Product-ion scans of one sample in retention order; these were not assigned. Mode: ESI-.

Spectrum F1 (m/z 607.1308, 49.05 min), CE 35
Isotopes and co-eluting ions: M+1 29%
193.1391 (22), 197.0143 (19), 214.9349 (7), 261.1364 (13), 265.1893 (12), 309.1187 (8), 349.1981 (6), 353.1296 (8), 365.1324 (5), 368.8690 (5), 408.9869 (65), 412.9987 (45), 431.1805 (6), 546.9673 (100)

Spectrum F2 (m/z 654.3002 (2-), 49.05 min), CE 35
552.5313 (45), 573.3381 (3), 585.4343 (3), 624.5341 (49), 633.5579 (100), 973.5520 (8), 974.5369 (3), 1087.3701 (3), 1105.5933 (6), 1106.5969 (4), 1249.5712 (5), 1250.5416 (4)

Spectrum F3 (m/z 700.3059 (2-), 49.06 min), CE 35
333.4769 (12), 340.9339 (11), 551.1115 (13), 555.3833 (15), 569.8952 (11), 611.4717 (14), 639.2021 (17), 641.2299 (19), 655.7275 (16), 656.7368 (28), 657.6208 (24), 665.3320 (95), 678.8513 (13), 681.0927 (100)

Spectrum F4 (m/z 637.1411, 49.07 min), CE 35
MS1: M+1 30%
197.1021 (20), 223.1638 (55), 237.0844 (8), 265.1301 (22), 291.1192 (19), 309.1046 (13), 353.1373 (14), 371.1266 (9), 379.0383 (6), 395.0718 (10), 413.0107 (51), 431.0327 (8), 438.9665 (71), 576.9236 (100)

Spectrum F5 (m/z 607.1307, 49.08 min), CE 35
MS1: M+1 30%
193.0350 (27), 197.0056 (16), 237.1965 (4), 261.1418 (11), 265.1874 (15), 309.0601 (9), 349.2128 (4), 353.0123 (5), 364.8763 (5), 408.9824 (61), 413.0401 (41), 431.1508 (9), 546.9679 (100), 547.9981 (7)

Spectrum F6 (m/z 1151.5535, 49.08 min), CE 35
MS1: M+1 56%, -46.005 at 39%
390.1195 (100), 545.5249 (18), 553.4404 (20), 736.7954 (27), 825.4187 (31), 865.3420 (23), 866.8580 (61), 1028.7565 (42), 1065.1783 (61), 1090.6405 (24), 1107.6274 (35), 1109.1448 (22), 1123.5725 (29), 1133.4417 (46)

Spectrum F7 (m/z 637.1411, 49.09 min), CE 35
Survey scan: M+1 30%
265.0818 (14), 287.1235 (14), 293.0853 (15), 413.1493 (21), 415.0115 (17), 439.2380 (17), 441.1144 (28), 490.3140 (21), 491.2873 (13), 574.7569 (13), 578.9641 (35), 609.4069 (15), 617.1620 (28), 617.9722 (100)

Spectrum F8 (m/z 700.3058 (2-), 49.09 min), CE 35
309.1732 (9), 422.5802 (10), 459.4909 (16), 505.3899 (14), 539.5511 (24), 553.2372 (13), 569.1897 (12), 582.5440 (24), 641.0643 (14), 665.1786 (100), 672.1844 (13), 681.1705 (80), 682.6891 (36), 683.3894 (72)

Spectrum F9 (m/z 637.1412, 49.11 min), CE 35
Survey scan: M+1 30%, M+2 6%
197.0679 (19), 223.0739 (54), 237.0852 (8), 265.1351 (25), 291.1855 (15), 308.9481 (11), 353.1368 (14), 371.0921 (8), 379.2258 (4), 394.9148 (8), 413.0729 (41), 431.0869 (7), 439.0182 (73), 576.9314 (100)

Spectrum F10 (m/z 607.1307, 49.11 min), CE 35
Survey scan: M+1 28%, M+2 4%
193.1267 (22), 197.0175 (17), 217.0601 (5), 261.0912 (13), 265.0610 (18), 309.0702 (9), 353.1645 (6), 365.0225 (5), 369.0206 (6), 409.0137 (59), 413.0450 (42), 431.0010 (5), 502.9911 (5), 546.9404 (100)

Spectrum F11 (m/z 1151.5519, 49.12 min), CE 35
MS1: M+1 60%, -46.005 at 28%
542.4642 (28), 615.4402 (27), 764.8141 (16), 783.6584 (31), 838.6281 (36), 840.1245 (20), 883.8174 (17), 975.8965 (65), 989.6167 (100), 1063.9985 (14), 1064.9441 (73), 1071.2966 (53), 1132.5247 (48), 1133.3376 (35)

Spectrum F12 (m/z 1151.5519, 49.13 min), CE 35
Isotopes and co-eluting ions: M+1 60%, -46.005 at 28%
548.3444 (18), 648.2068 (26), 795.5329 (41), 825.6312 (34), 878.6703 (31), 938.8121 (54), 975.1677 (27), 989.6901 (26), 1060.3445 (30), 1066.2141 (23), 1089.9314 (85), 1108.3719 (100), 1134.5225 (40), 1137.2463 (45)

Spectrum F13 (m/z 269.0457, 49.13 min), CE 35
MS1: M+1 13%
157.0098 (17), 169.1173 (17), 180.0514 (21), 180.9951 (69), 183.0825 (17), 196.0514 (23), 197.0750 (46), 199.0475 (32), 201.1479 (59), 213.1024 (11), 224.0943 (43), 225.0957 (100), 227.0948 (21), 241.1025 (55)

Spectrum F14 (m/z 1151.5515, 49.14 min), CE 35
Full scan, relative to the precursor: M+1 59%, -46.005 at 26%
489.8755 (27), 543.2308 (100), 633.8800 (39), 675.8650 (23), 825.6836 (57), 970.8396 (16), 975.6471 (12), 989.5964 (80), 1089.2678 (23), 1108.6509 (17), 1130.6512 (13), 1131.7081 (52), 1132.6179 (49), 1133.2522 (25)

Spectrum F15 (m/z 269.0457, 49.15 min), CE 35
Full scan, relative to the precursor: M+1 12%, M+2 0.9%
157.0235 (15), 169.1354 (20), 180.1072 (23), 181.0318 (74), 182.9601 (19), 196.1605 (25), 197.1340 (34), 199.1674 (18), 201.1236 (64), 213.1095 (31), 224.1071 (62), 225.1503 (100), 227.1503 (18), 241.1417 (37)

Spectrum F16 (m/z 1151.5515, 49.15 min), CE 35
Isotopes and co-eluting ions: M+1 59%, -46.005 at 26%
576.4961 (61), 668.8679 (20), 806.1792 (63), 811.8326 (45), 824.3558 (54), 825.8481 (85), 826.5154 (40), 865.3373 (43), 1066.2277 (24), 1089.7828 (16), 1090.7146 (54), 1108.3210 (45), 1131.3420 (47), 1134.2861 (100)

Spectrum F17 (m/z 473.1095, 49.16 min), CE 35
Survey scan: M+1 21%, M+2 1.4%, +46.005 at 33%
267.1846 (3), 268.0369 (100), 269.0932 (33), 311.0729 (7), 341.1754 (4), 413.2624 (4)

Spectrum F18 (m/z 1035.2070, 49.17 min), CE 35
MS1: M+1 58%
602.7163 (44), 990.9678 (100), 997.9153 (38)

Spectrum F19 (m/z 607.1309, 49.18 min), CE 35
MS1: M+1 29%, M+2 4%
193.0901 (25), 197.0865 (19), 217.1302 (4), 237.1849 (6), 261.0560 (12), 265.0930 (21), 309.0510 (11), 353.1885 (9), 365.0959 (7), 409.0607 (56), 413.0208 (50), 431.1240 (6), 502.9748 (4), 546.9551 (100)

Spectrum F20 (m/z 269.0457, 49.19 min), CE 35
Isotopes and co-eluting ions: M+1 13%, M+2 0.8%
132.8531 (17), 157.0091 (21), 169.0493 (35), 180.1633 (32), 181.0749 (91), 196.0953 (28), 197.1639 (49), 201.1192 (100), 213.0699 (30), 224.1112 (54), 225.0375 (96), 227.0232 (21), 240.1676 (23), 241.0210 (51)

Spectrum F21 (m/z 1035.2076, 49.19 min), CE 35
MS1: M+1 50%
831.3663 (21), 1016.9523 (100)

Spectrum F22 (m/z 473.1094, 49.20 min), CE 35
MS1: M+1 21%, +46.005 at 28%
267.1897 (3), 268.0680 (100), 269.0871 (32), 311.1185 (8), 341.1560 (4), 413.2163 (4)

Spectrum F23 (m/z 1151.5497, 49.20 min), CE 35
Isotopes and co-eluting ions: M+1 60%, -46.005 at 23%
603.4467 (24), 697.7246 (32), 777.4107 (22), 827.5491 (21), 892.2273 (56), 997.5054 (80), 1066.2087 (100), 1108.5413 (19), 1109.7871 (56), 1120.1257 (18), 1127.6071 (55), 1131.8672 (19), 1132.7394 (27), 1134.2018 (29)

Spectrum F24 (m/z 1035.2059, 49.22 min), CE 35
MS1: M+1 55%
473.3378 (27), 874.7489 (90), 990.9703 (25), 1017.5729 (100)

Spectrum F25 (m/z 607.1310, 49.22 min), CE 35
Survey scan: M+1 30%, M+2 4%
193.1175 (29), 196.9973 (20), 215.0699 (6), 217.1323 (6), 261.1757 (12), 265.1467 (22), 309.0126 (14), 353.0626 (12), 365.0034 (7), 409.0865 (66), 413.0230 (49), 503.0119 (6), 547.0097 (100), 561.2803 (6)

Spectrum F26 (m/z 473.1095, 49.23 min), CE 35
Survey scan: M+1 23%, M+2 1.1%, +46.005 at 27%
268.0612 (100), 269.0510 (48), 311.1794 (9), 341.0855 (3), 413.1493 (3)

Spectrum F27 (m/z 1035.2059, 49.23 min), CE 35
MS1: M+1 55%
309.2070 (20), 311.1191 (36), 335.3095 (29), 473.2679 (54), 474.2460 (19), 741.7021 (18), 742.7640 (79), 946.7780 (30), 949.1210 (71), 949.8014 (41), 991.4312 (100)

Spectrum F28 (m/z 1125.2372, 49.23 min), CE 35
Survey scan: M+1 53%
640.6624 (27), 782.6744 (27), 783.7090 (100), 1001.9601 (50), 1106.2634 (75)

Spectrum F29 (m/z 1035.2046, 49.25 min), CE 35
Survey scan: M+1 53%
335.2744 (12), 353.9412 (29), 419.3583 (8), 420.2559 (11), 743.5198 (51), 873.0209 (63), 948.0361 (30), 950.1704 (100), 973.4366 (31), 991.5669 (89), 1013.5072 (44)

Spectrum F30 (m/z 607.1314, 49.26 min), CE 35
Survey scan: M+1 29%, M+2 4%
193.1069 (28), 197.0455 (22), 237.0825 (5), 261.0965 (13), 265.1741 (20), 309.1105 (12), 353.1038 (9), 365.0366 (7), 371.0154 (6), 409.0568 (57), 413.0052 (38), 431.1295 (5), 546.9719 (100), 561.1103 (7)

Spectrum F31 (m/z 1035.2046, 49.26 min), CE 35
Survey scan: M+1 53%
521.3544 (3), 538.5497 (3), 553.5264 (3), 575.5348 (2), 668.5121 (2), 946.9062 (3), 948.6547 (3), 974.4950 (3), 992.7335 (24), 993.5269 (100)

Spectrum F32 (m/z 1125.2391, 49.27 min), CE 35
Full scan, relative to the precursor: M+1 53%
977.9797 (100)

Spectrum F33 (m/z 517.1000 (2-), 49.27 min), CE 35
267.9567 (51), 269.2134 (44), 286.3188 (16), 358.3234 (21), 370.1255 (25), 395.0447 (40), 432.9732 (19), 456.5277 (16), 471.9659 (64), 475.6031 (100), 486.1324 (68), 499.1108 (24)

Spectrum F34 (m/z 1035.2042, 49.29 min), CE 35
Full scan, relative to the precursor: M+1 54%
353.0903 (10), 472.4850 (18), 474.2079 (14), 509.4255 (35), 635.3901 (10), 760.3878 (34), 930.3234 (7), 949.3796 (41), 950.2797 (100), 974.1256 (16), 992.2051 (84), 1001.7498 (24)

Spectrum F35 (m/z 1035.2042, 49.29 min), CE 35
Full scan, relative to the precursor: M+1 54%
336.0447 (5), 415.3661 (5), 475.4080 (5), 491.5771 (4), 621.0192 (6), 655.3693 (4), 742.6178 (4), 766.9420 (18), 861.1537 (3), 863.9374 (13), 948.9849 (5), 957.5043 (5), 993.4478 (100), 1019.4080 (6)

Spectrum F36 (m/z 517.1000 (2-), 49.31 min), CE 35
260.9949 (92), 269.1665 (96), 401.1719 (59), 498.1108 (100)

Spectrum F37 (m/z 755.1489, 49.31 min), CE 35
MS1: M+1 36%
280.7813 (43), 326.1508 (19), 395.2547 (56), 403.0430 (43), 485.1775 (15), 548.0405 (100)

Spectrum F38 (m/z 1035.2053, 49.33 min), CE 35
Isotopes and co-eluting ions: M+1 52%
319.1813 (6), 553.6453 (5), 751.2012 (5), 798.4321 (15), 865.5641 (22), 951.4700 (32), 993.5325 (100), 1015.2206 (34), 1017.4496 (42), 1019.6367 (3)

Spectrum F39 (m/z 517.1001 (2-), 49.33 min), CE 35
235.1583 (44), 456.4141 (100)

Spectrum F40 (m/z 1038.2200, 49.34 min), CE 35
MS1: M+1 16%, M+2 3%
554.9567 (48), 1020.3293 (100)

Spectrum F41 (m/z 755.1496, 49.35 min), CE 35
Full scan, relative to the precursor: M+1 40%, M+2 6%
382.7488 (41), 411.0138 (78), 444.5281 (35), 484.8127 (37), 491.2991 (100), 607.6719 (36), 613.2775 (72), 711.6129 (18), 719.5507 (49)

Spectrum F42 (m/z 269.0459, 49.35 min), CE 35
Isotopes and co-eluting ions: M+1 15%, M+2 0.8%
170.1283 (16), 180.0653 (15), 181.0756 (56), 182.0537 (52), 197.0824 (42), 198.1204 (36), 201.0679 (41), 202.0945 (27), 224.0543 (29), 225.0847 (100), 226.1483 (52), 227.9616 (14), 241.1235 (25), 242.0987 (38)

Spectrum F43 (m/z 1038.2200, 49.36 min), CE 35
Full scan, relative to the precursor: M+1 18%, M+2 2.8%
414.9670 (50), 419.2714 (49), 516.6793 (17), 553.6133 (100), 565.0846 (72), 730.7000 (24), 949.5077 (67), 993.3806 (46), 994.1973 (34), 995.1299 (13), 1002.4757 (23), 1020.7534 (17)

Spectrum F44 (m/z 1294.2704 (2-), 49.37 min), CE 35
630.2670 (18), 673.5826 (16), 876.6080 (22), 884.4596 (19), 889.4442 (22), 926.6050 (35), 934.6625 (32), 968.5081 (32), 1190.5184 (27), 1252.5088 (100), 1274.8752 (22), 1276.4894 (64), 1277.5231 (26), 1984.2722 (14)

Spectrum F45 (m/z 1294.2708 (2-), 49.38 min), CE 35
719.3862 (10), 925.7601 (11), 934.2964 (14), 1028.4198 (12), 1044.0029 (20), 1085.7261 (11), 1147.1791 (11), 1189.6139 (100), 1190.4893 (12), 1275.3123 (8), 1962.0668 (15), 1965.5494 (28), 1976.9822 (9), 1977.8567 (8)

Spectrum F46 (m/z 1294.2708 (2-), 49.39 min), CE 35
1277.6262 (4), 1975.3723 (100)

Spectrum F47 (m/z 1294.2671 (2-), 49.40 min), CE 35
818.6772 (22), 820.4054 (15), 926.6835 (21), 986.7335 (19), 1044.6108 (27), 1133.4727 (36), 1138.2913 (17), 1190.4897 (100), 1252.8761 (15), 1277.5660 (73), 1940.6340 (24), 1993.5612 (14), 1996.0995 (16), 1998.1322 (18)

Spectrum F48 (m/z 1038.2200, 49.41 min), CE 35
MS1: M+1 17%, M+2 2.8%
524.3311 (100), 553.3307 (68), 686.5058 (97)

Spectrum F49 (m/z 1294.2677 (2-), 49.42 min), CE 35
926.4843 (5), 934.6406 (7), 950.6686 (4), 968.0240 (6), 971.7214 (7), 1071.5962 (8), 1133.4974 (17), 1148.4221 (4), 1190.3494 (25), 1191.0579 (11), 1251.5739 (4), 1276.5881 (19), 1277.7075 (100), 1897.3196 (7)

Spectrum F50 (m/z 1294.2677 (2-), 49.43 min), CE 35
863.9733 (11), 882.6279 (11), 925.7263 (12), 950.7803 (8), 1025.5135 (14), 1087.5221 (10), 1147.6199 (12), 1189.6265 (51), 1190.6798 (8), 1233.3430 (12), 1252.7617 (8), 1275.4236 (11), 1276.4731 (16), 1956.8312 (100)

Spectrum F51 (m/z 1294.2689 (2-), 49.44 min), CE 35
791.5384 (27), 809.8113 (33), 835.7727 (31), 882.1603 (26), 927.4663 (38), 950.4208 (35), 953.7786 (36), 967.6348 (39), 968.5547 (45), 1026.5216 (44), 1190.5674 (81), 1234.6765 (32), 1276.4904 (81), 1277.7194 (100)

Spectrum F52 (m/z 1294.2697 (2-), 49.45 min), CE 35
747.5034 (7), 882.5637 (7), 953.7466 (7), 968.5107 (6), 1026.1962 (5), 1071.5637 (5), 1133.6770 (11), 1190.6953 (12), 1191.5880 (8), 1233.5400 (6), 1234.8994 (8), 1252.6804 (6), 1276.8215 (14), 1277.6487 (100)

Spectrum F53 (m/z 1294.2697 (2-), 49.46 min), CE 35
764.1746 (34), 877.5276 (31), 925.5135 (22), 967.4976 (26), 1025.5664 (28), 1027.5854 (41), 1043.6222 (25), 1147.7239 (23), 1148.6436 (22), 1189.5635 (100), 1190.4749 (81), 1233.4636 (30), 1275.8722 (89), 1996.5988 (93)

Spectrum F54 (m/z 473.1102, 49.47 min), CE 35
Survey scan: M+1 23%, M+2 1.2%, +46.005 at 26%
268.0858 (100), 269.0811 (61), 270.1185 (9), 311.0974 (7), 312.1955 (3), 341.1606 (3), 413.1437 (4)

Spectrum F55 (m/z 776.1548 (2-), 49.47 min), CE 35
345.2650 (42), 369.3387 (30), 599.1118 (60), 608.9385 (32), 613.3089 (35), 614.4444 (65), 731.6435 (86), 744.2885 (100)

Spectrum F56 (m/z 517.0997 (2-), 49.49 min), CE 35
269.1498 (9), 473.2082 (100)

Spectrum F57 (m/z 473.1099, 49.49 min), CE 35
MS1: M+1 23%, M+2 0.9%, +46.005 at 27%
268.0280 (100), 269.0533 (72), 270.1803 (12), 311.1465 (7), 312.1263 (3), 341.0856 (3), 413.1472 (3), 414.1482 (3)

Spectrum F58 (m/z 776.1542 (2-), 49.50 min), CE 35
449.1830 (23), 461.5840 (59), 467.3994 (22), 485.8370 (39), 507.3171 (32), 552.2213 (34), 613.2907 (100), 614.2383 (28), 631.3389 (34), 731.1823 (59), 743.3459 (40), 758.0184 (93), 1197.6390 (28), 1243.3385 (35)

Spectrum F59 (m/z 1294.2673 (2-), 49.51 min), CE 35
631.4059 (8), 909.6410 (12), 917.2903 (9), 967.6311 (9), 969.0969 (19), 1009.4539 (12), 1071.3495 (27), 1115.6019 (14), 1133.7363 (17), 1190.6646 (13), 1191.5134 (19), 1233.5986 (9), 1277.5586 (100), 1278.3910 (12)

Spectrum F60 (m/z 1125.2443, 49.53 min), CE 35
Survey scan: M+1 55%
641.8577 (100), 1000.7278 (70)

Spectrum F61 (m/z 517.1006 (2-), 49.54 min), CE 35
269.0731 (9), 473.1771 (100)

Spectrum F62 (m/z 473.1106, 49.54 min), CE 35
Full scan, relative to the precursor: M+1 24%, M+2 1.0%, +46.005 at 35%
268.0511 (100), 269.0874 (69), 270.0654 (14), 311.1474 (6), 312.1199 (3), 341.0818 (2), 413.1299 (6), 414.2055 (4)

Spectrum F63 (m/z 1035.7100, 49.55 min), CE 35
310.9724 (65), 335.1353 (35), 353.0085 (35), 413.3035 (16), 473.3338 (80), 515.7056 (8), 517.3517 (8), 649.3819 (10), 679.2473 (8), 742.5095 (70), 784.7287 (10), 946.5608 (42), 990.1979 (34), 990.8179 (100)

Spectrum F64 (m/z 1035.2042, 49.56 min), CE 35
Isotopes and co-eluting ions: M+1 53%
551.7627 (100)

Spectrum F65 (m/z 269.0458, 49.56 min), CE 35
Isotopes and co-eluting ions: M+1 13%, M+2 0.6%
159.0718 (15), 169.0926 (20), 179.8870 (20), 181.0379 (67), 183.0943 (24), 195.0229 (14), 196.0814 (26), 197.0983 (36), 199.0066 (22), 201.0477 (83), 224.0029 (46), 225.0453 (100), 227.0679 (42), 241.1543 (41)

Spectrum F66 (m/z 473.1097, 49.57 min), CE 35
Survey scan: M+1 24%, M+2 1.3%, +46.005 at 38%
268.0432 (100), 269.0717 (54), 311.0876 (9), 341.1677 (2), 413.1726 (10)

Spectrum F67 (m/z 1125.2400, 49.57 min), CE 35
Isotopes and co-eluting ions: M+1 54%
509.3627 (40), 795.4183 (47), 813.3527 (18), 814.2834 (27), 899.8103 (100), 982.3618 (43)

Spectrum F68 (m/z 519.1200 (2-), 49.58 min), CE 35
269.1063 (11), 473.2287 (100)

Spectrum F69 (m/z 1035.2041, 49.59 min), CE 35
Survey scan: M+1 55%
551.5056 (30), 700.4725 (100), 949.3519 (39)

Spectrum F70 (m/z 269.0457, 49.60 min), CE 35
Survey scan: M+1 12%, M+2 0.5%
169.0946 (27), 180.1613 (25), 181.0349 (51), 183.0105 (20), 196.1597 (34), 197.0882 (42), 199.0860 (22), 201.0970 (68), 213.0670 (27), 224.1163 (47), 225.1318 (100), 226.2742 (17), 227.1346 (23), 241.0228 (44)

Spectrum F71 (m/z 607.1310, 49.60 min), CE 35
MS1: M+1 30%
193.0341 (32), 197.0914 (19), 237.1448 (6), 261.1640 (12), 265.1684 (21), 308.9738 (14), 353.1455 (10), 364.9557 (6), 369.0536 (6), 371.1064 (7), 409.0497 (70), 413.0334 (47), 431.1676 (6), 546.9307 (100)

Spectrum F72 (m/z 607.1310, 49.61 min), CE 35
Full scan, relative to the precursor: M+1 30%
193.0999 (27), 197.0610 (13), 261.0702 (10), 265.1224 (16), 309.0071 (11), 353.1456 (7), 365.0310 (5), 371.0166 (5), 409.0590 (67), 412.9676 (38), 431.0981 (6), 502.9433 (5), 547.0052 (100), 561.0893 (7)

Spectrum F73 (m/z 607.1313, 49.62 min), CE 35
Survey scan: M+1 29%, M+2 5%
193.1185 (31), 197.0768 (22), 214.9844 (7), 237.1760 (5), 261.1978 (12), 265.1185 (27), 309.1222 (15), 353.2010 (9), 365.0001 (5), 371.1065 (6), 408.9733 (71), 413.0974 (45), 431.1086 (6), 546.9742 (100)

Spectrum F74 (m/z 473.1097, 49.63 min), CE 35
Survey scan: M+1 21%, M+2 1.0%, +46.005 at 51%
268.0482 (100), 269.0710 (55), 311.1713 (8), 413.1482 (15)

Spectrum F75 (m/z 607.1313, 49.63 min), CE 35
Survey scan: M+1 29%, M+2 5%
193.1085 (25), 197.0957 (13), 261.1316 (9), 265.0819 (17), 309.1055 (12), 349.0950 (4), 353.1407 (8), 365.0272 (6), 409.0630 (64), 413.0444 (42), 431.0386 (6), 502.9114 (6), 546.9496 (100), 561.1346 (4)

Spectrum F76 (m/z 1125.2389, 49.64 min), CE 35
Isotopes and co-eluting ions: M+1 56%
401.3198 (34), 457.1435 (15), 786.6921 (17), 802.5110 (99), 918.2848 (16), 932.9889 (15), 965.5405 (62), 977.6873 (25), 982.4561 (28), 1001.7040 (45), 1006.5332 (49), 1009.9385 (71), 1090.4768 (12), 1108.3269 (100)

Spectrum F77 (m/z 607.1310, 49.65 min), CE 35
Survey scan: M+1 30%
193.0992 (34), 197.0364 (22), 214.9224 (7), 261.1349 (16), 265.1804 (23), 309.0572 (12), 353.1518 (9), 365.1073 (6), 371.1292 (8), 409.0646 (68), 412.9605 (50), 431.0502 (6), 502.9698 (5), 546.9466 (100)

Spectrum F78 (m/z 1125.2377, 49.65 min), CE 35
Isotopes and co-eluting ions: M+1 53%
819.4899 (41), 834.4454 (65), 879.8881 (16), 905.3208 (100), 947.4395 (19), 979.1920 (17), 1023.2706 (32)

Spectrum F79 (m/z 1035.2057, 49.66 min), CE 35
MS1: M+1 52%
311.2325 (37), 394.7877 (17), 472.1033 (46), 473.1946 (77), 629.2230 (29), 630.4849 (34), 706.9641 (16), 742.7709 (64), 946.7140 (15), 947.4232 (19), 950.2584 (27), 990.8298 (100), 992.3770 (27), 1016.1448 (38)

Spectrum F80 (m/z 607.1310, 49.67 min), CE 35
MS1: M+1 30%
193.0383 (27), 197.0243 (14), 261.1423 (12), 265.1008 (19), 309.0755 (10), 353.1552 (8), 364.9639 (8), 369.0717 (5), 371.1548 (5), 408.9587 (71), 412.9971 (41), 431.0729 (7), 546.9481 (100), 561.1624 (8)

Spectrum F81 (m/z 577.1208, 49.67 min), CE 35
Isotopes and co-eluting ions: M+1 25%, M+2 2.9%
166.9992 (9), 193.0359 (26), 214.9212 (6), 235.1540 (12), 261.0931 (13), 271.0959 (35), 279.0001 (10), 323.1113 (9), 383.0047 (51), 401.1719 (5), 409.0302 (56), 433.1968 (9), 473.0563 (6), 517.0333 (100)

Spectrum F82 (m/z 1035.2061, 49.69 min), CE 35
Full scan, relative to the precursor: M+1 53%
454.8419 (39), 472.8787 (99), 785.5942 (100), 991.6843 (17)

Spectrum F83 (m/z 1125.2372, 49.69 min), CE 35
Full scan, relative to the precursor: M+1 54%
795.0355 (100), 1081.3801 (35), 1086.0522 (38), 1089.3735 (18)

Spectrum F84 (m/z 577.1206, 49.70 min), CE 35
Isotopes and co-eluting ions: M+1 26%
167.0571 (9), 193.0975 (30), 214.9893 (6), 235.1469 (13), 261.0737 (15), 271.0734 (37), 279.0016 (7), 323.0944 (11), 341.1536 (6), 383.0230 (53), 401.0652 (6), 408.9679 (58), 433.2167 (8), 517.0423 (100)

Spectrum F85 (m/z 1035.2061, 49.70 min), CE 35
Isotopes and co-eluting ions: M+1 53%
420.1046 (13), 537.4409 (24), 622.2002 (25), 653.5738 (12), 705.4910 (26), 741.3112 (100), 839.4233 (25), 974.0891 (16), 993.3381 (25), 1018.5938 (10)

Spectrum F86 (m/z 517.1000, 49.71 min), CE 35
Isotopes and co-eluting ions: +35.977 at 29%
235.0719 (100), 278.9677 (36), 323.0991 (33), 349.1933 (47), 355.0806 (35), 373.3770 (64), 415.2344 (32), 471.0116 (45), 472.9411 (87), 473.5521 (30), 475.2830 (56), 481.2239 (65), 498.7438 (31), 507.2892 (44)

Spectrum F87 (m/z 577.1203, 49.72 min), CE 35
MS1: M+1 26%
167.0599 (10), 193.0897 (26), 235.1454 (11), 261.1476 (15), 271.1005 (35), 279.0886 (10), 323.1821 (8), 339.0543 (7), 365.0403 (6), 383.0808 (45), 401.1564 (7), 408.9563 (53), 473.0425 (6), 516.9834 (100)

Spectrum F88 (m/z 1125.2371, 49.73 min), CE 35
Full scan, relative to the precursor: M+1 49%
391.2587 (29), 741.5681 (77), 801.7473 (17), 819.1553 (14), 841.4346 (11), 914.4226 (22), 949.8015 (24), 963.1158 (25), 1091.2527 (30), 1094.3811 (99), 1106.1562 (100), 1106.7894 (45), 1107.9307 (33), 1110.5553 (81)

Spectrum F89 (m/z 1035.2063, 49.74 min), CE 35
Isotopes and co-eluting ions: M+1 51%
377.2643 (45), 526.3337 (16), 538.4094 (100), 707.1379 (19), 720.2426 (52), 743.7571 (64), 807.5665 (41), 882.2393 (35), 972.8900 (100), 987.4547 (50), 991.8928 (19)

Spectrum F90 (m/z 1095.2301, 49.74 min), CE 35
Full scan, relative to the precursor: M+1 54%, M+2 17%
365.1913 (22), 389.1880 (56), 400.3949 (23), 477.2256 (24), 529.1630 (89), 781.4399 (41), 866.4323 (58), 913.4447 (61), 1018.7103 (100), 1032.6698 (31), 1065.1146 (26), 1068.0793 (22), 1076.4614 (38), 1077.4845 (69)

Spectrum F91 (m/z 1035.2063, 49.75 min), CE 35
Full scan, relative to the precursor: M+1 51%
292.9426 (23), 517.6268 (42), 616.5555 (23), 631.5619 (100), 660.1166 (23), 859.5613 (17), 919.8553 (23), 952.8088 (25), 989.3536 (36), 993.1885 (99), 1009.6440 (73), 1018.2439 (18), 1019.7291 (91)

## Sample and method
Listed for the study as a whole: food metagenome, blank sample
Instrument: LTQ-FT (Thermo Fisher Scientific)
This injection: organism: food metagenome; food: Tofu
Study: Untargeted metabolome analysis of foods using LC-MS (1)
